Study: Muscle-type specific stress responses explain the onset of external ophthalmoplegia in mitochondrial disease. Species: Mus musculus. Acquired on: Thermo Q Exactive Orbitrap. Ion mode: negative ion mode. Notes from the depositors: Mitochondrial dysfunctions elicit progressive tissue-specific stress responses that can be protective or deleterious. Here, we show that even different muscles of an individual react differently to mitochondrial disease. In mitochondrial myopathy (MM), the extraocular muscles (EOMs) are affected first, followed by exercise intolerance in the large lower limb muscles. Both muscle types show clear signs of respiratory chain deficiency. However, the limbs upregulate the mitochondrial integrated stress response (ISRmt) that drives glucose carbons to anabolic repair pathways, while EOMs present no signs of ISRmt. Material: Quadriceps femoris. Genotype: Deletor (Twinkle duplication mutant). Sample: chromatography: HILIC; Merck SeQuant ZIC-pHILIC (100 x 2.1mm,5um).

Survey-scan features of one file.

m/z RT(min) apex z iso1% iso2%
306.077 11.78 2.6e5 - - -
60.010 11.80 5.8e5 - - -
136.950 11.80 4.0e5 - - -
157.124 11.82 6.4e5 - - -
207.015 11.84 9.0e5 - - -
75.009 11.84 5.0e5 - - -
91.022 11.88 5.8e5 - - -
59.985 11.88 4.8e5 - - -
61.011 11.88 4.8e5 - - -
460.028 11.90 1.5e6 - - -
135.030 11.90 1.0e6 - - -
101.025 11.90 3.3e5 - - -
156.013 11.90 2.9e5 - - -
102.057 11.90 2.4e5 - - -
61.006 11.92 8.0e6 - - -
362.051 11.92 6.1e6 1 12 -
91.668 11.92 2.1e5 - - -
60.981 11.94 4.9e6 - - -
203.104 11.94 9.7e5 - - -
180.522 11.96 8.8e5 - - -
135.066 12.04 4.1e5 - - -
143.108 12.06 4.1e5 - - -
394.985 12.08 2.9e5 - - -
62.013 12.08 2.9e5 - - -
259.022 12.10 6.2e5 - - -
103.041 12.10 4.7e5 - - -
114.056 12.10 3.2e5 - - -
303.084 12.12 2.6e6 - - -
401.061 12.14 1.2e6 - - -
611.147 12.16 4.2e5 - - -
60.981 12.18 8.2e6 - - -
61.006 12.18 6.5e6 - - -
60.989 12.18 1.8e6 - - -
154.062 12.18 1.0e6 - - -
60.995 12.26 6.2e6 - - -
60.996 12.26 5.3e6 - - -
166.054 12.26 4.1e5 - - -
71.014 12.26 2.9e5 - - -
73.030 12.32 3.0e5 - - -
85.030 12.32 2.4e5 - - -
209.030 12.37 1.1e6 - - -
165.041 12.41 6.4e5 - - -
115.040 12.41 4.1e5 - - -
254.982 12.41 3.7e5 - - -
61.005 12.43 4.5e6 - - -
227.202 12.43 2.0e5 - - -
89.048 12.51 2.5e5 - - -
247.057 12.55 4.1e5 - - -
60.991 12.63 4.4e6 - - -
60.981 12.65 3.9e6 - - -
60.997 12.65 2.3e6 - - -
60.979 12.65 1.2e6 - - -
88.988 12.65 9.4e5 - - -
138.971 12.69 3.7e5 - - -
194.937 12.71 9.2e5 - - -
101.025 12.71 2.8e5 - - -
84.009 12.73 1.8e6 - - -
163.061 12.73 2.8e5 - - -
173.009 12.77 7.0e6 - - -
196.923 12.77 9.0e5 - - -
98.956 12.77 8.5e5 - - -
135.066 12.77 3.1e5 - - -
111.009 12.77 3.0e5 - - -
129.020 12.79 2.5e6 - - -
85.030 12.79 9.0e5 - - -
61.006 12.83 3.1e6 - - -
174.013 12.83 5.7e5 - - -
288.987 12.87 3.4e5 - - -
61.005 12.93 4.4e6 - - -
143.108 12.93 4.4e5 - - -
114.056 12.93 2.1e5 - - -
230.530 12.97 4.1e5 - - -
462.067 12.99 3.5e5 - - -
176.936 13.03 3.7e5 - - -
194.947 13.05 8.6e5 - - -
80.965 13.09 4.7e5 - - -
61.006 13.11 6.8e6 - - -
60.979 13.11 1.0e6 - - -
115.040 13.11 3.1e5 - - -
89.023 13.13 6.4e5 - - -
209.030 13.17 2.9e5 - - -
101.061 13.21 3.6e5 - - -
96.970 13.23 6.1e6 - - -
60.981 13.29 5.2e6 - - -
135.066 13.29 3.7e5 - - -
59.985 13.29 3.6e5 - - -
88.041 13.37 1.1e6 - - -
61.006 13.43 6.3e6 - - -
121.041 13.43 6.5e5 - - -
101.061 13.45 2.4e5 - - -
115.040 13.49 2.3e5 - - -
114.056 13.53 2.4e5 - - -
129.020 13.60 5.4e5 - - -
85.030 13.62 4.3e5 - - -
191.015 13.68 3.3e5 - - -
154.062 13.72 8.6e5 - - -
61.031 13.74 5.4e5 - - -
74.025 13.74 3.4e5 - - -
60.011 13.82 4.7e5 - - -
101.025 13.86 2.9e5 - - -
59.997 13.88 4.2e5 - - -
60.010 13.90 9.2e5 - - -
60.981 13.94 7.7e6 - - -
115.040 13.94 2.0e5 - - -
347.040 13.96 3.3e5 - - -
101.061 13.98 3.8e5 - - -
103.041 13.98 3.1e5 - - -
100.986 13.99 2.7e5 - - -
59.025 14.07 7.9e5 - - -
61.006 14.11 5.3e6 - - -
59.996 14.11 2.9e5 - - -
61.006 14.15 8.4e6 - - -
60.998 14.15 2.0e6 - - -
101.025 14.19 3.3e5 - - -
89.028 14.19 2.4e5 - - -
136.950 14.35 4.2e5 - - -
74.025 14.37 2.9e5 - - -
114.056 14.45 2.4e5 - - -
103.041 14.47 2.8e5 - - -
101.025 14.49 2.9e5 - - -
61.005 14.55 7.4e6 - - -
130.087 14.55 6.3e5 - - -
135.031 14.55 3.1e5 - - -
60.981 14.57 7.1e6 - - -
89.002 14.59 3.7e5 - - -
74.994 14.61 1.0e6 - - -
59.985 14.61 4.0e5 - - -
143.108 14.63 2.6e5 - - -
60.021 14.67 3.6e5 - - -
89.047 14.67 3.6e5 - - -
101.061 14.67 3.5e5 - - -
60.981 14.71 3.1e6 - - -
60.980 14.77 5.7e6 - - -
60.980 14.77 5.4e6 - - -
75.009 14.77 4.4e5 - - -
59.014 14.79 2.9e6 - - -
114.056 14.87 3.5e5 - - -
143.108 14.93 2.9e5 - - -
145.098 14.95 1.9e6 - - -
61.988 14.95 1.7e6 - - -
133.014 14.95 4.6e5 - - -
62.013 14.95 4.0e5 - - -
60.981 15.01 6.1e6 - - -
145.098 15.01 5.0e6 - - -
194.947 15.01 3.8e5 - - -
192.023 15.01 3.1e5 - - -
237.125 15.03 3.4e5 - - -
115.040 15.03 3.0e5 - - -
283.264 15.05 2.8e5 - - -
145.098 15.07 5.1e6 - - -
61.005 15.07 3.0e6 - - -
154.062 15.07 3.3e5 - - -
101.025 15.12 3.3e5 - - -
74.025 15.12 3.2e5 - - -
61.044 15.18 1.0e6 - - -
88.041 15.20 1.1e6 - - -
85.030 15.20 2.4e5 - - -
96.970 15.22 3.1e6 - - -
89.047 15.22 3.2e5 - - -
60.981 15.26 6.3e6 - - -
89.028 15.26 4.0e5 - - -
136.950 15.28 3.4e5 - - -
59.014 15.34 2.9e6 - - -
60.981 15.36 8.3e6 - - -
60.955 15.40 5.1e5 - - -
101.061 15.42 2.8e5 - - -
84.009 15.44 1.5e6 - - -
59.997 15.44 3.6e5 - - -
114.056 15.44 2.7e5 - - -
115.040 15.46 2.2e5 - - -
59.014 15.48 2.8e6 - - -
101.025 15.56 2.5e5 - - -
61.006 15.58 5.5e6 - - -
85.030 15.62 2.8e5 - - -
173.105 15.66 6.4e6 1 8 -
131.083 15.66 7.9e5 - - -
61.012 15.76 4.8e5 - - -
61.006 15.86 8.3e6 - - -
60.988 15.86 2.0e6 - - -
101.061 15.92 2.6e5 - - -
60.988 16.02 2.0e6 - - -
103.041 16.02 2.6e5 - - -
74.025 16.04 3.4e5 - - -
101.061 16.16 2.8e5 - - -
59.014 16.24 2.9e6 - - -
74.025 16.44 2.8e5 - - -
60.998 16.46 2.1e6 - - -
60.009 16.52 8.7e5 - - -
136.950 16.56 3.8e5 - - -
59.997 16.58 3.6e5 - - -
91.029 16.60 5.7e5 - - -
74.025 16.60 3.2e5 - - -
60.980 16.64 5.3e6 - - -
60.981 16.66 8.4e6 - - -
61.006 16.66 7.1e6 - - -
283.264 16.69 3.0e5 - - -
89.048 16.69 2.6e5 - - -
103.041 16.85 3.7e5 - - -
101.025 16.85 3.5e5 - - -
120.973 16.87 2.4e5 - - -
